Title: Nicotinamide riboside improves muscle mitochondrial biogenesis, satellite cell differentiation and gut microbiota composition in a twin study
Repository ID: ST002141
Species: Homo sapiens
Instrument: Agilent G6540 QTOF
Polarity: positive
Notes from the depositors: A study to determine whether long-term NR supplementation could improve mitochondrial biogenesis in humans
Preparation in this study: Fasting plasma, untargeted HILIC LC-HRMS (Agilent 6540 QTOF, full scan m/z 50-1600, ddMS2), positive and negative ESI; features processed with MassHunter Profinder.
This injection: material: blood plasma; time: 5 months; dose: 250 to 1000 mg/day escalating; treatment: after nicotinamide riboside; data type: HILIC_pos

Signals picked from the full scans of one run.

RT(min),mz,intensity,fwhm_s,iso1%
4.35,115.055,1.3e3,3,-
4.35,158.083,9.0e2,4,-
4.35,245.053,8.6e2,2,-
4.35,312.362,4.6e2,13,-
4.35,475.134,4.5e2,4,-
4.35,568.233,4.3e2,2,-
4.35,59.060,4.1e2,12,-
4.35,867.546,4.1e2,4,-
4.35,385.348,4.0e2,15,-
4.36,130.065,2.1e3,4,-
4.36,118.065,2.0e3,4,-
4.36,143.073,2.0e3,4,-
4.36,192.066,1.9e3,3,-
4.36,249.062,1.7e3,4,-
4.36,117.057,1.5e3,4,-
4.36,375.098,1.1e3,6,-
4.36,227.081,1.1e3,2,-
4.36,196.023,1.1e3,4,-
4.36,265.035,1.0e3,4,-
4.36,359.125,1.0e3,7,-
4.36,541.231,8.4e2,4,-
4.36,432.119,6.6e2,7,-
4.36,520.056,6.5e2,3,-
4.36,222.113,6.2e2,10,-
4.36,157.076,5.9e2,4,-
4.36,142.099,5.5e2,5,-
4.36,181.133,4.9e2,9,-
4.37,115.086,1.0e3,5,-
4.37,122.094,6.1e2,3,-
4.37,585.474,4.2e2,5,-
4.38,464.282,9.5e2,2,-
4.38,446.134,5.3e2,7,-
4.38,162.124,4.7e2,19,-
4.38,440.379,4.1e2,12,-
4.39,119.090,1.7e3,4,-
4.39,227.153,5.3e2,6,-
4.39,127.087,5.1e2,4,-
4.39,202.181,4.9e2,5,-
4.39,242.225,4.1e2,7,-
4.39,352.330,3.9e2,3,-
4.40,597.287,5.7e2,4,-
4.40,378.327,5.0e2,7,-
4.40,100.112,4.1e2,4,-
4.40,383.396,3.9e2,4,-
4.41,72.081,1.0e3,4,-
4.41,336.314,7.6e2,9,-
4.41,451.098,5.0e2,4,-
4.41,295.211,4.8e2,6,-
4.41,279.157,4.6e2,15,-
4.41,309.299,4.1e2,19,-
4.42,226.180,5.5e2,18,-
4.42,409.370,5.3e2,28,-
4.42,84.081,5.3e2,3,-
4.43,430.169,8.7e2,9,-
4.43,428.385,7.8e2,9,-
4.43,251.185,7.3e2,13,-
4.43,309.227,7.2e2,14,-
4.43,322.286,5.7e2,9,-
4.43,155.117,4.6e2,18,-
4.43,223.218,4.3e2,13,-
4.43,128.117,3.9e2,7,-
4.44,380.256,5.3e2,5,-
4.45,199.133,7.0e2,10,-
4.45,139.050,5.7e2,7,-
4.45,141.102,4.8e2,20,-
4.45,300.200,3.9e2,4,-
4.46,193.144,4.6e2,9,-
4.46,435.127,4.0e2,13,-
4.47,156.113,8.6e2,19,-
4.47,283.175,5.8e2,9,-
4.48,276.196,8.2e2,24,-
4.48,707.491,7.9e2,12,-
4.48,196.145,4.4e2,7,-
4.48,266.107,4.4e2,7,-
4.49,382.378,1.1e3,9,-
4.49,263.140,8.1e2,2,-
4.50,173.128,4.0e2,7,-
4.50,337.319,4.0e2,7,-
4.51,428.335,5.6e2,12,-
4.51,285.298,5.2e2,6,-
4.51,203.064,4.7e2,10,-
4.51,237.233,4.4e2,9,-
4.52,391.284,1.7e3,38,-
4.52,142.097,9.1e2,3,-
4.53,469.434,7.3e2,4,-
4.53,394.165,6.8e2,9,-
4.53,243.135,6.1e2,13,-
4.53,358.367,4.4e2,6,-
4.54,337.142,1.9e3,5,-
4.54,384.347,1.4e3,27,-
4.54,408.180,7.5e2,4,-
4.54,312.325,6.1e2,18,-
4.54,424.201,4.9e2,2,-
4.54,289.294,4.5e2,7,-
4.54,364.142,4.1e2,7,-
4.55,794.548,9.2e2,4,53
4.55,241.156,5.7e2,6,-
4.55,702.537,4.5e2,15,-
4.55,133.074,4.4e2,3,-
4.55,312.156,4.2e2,4,-
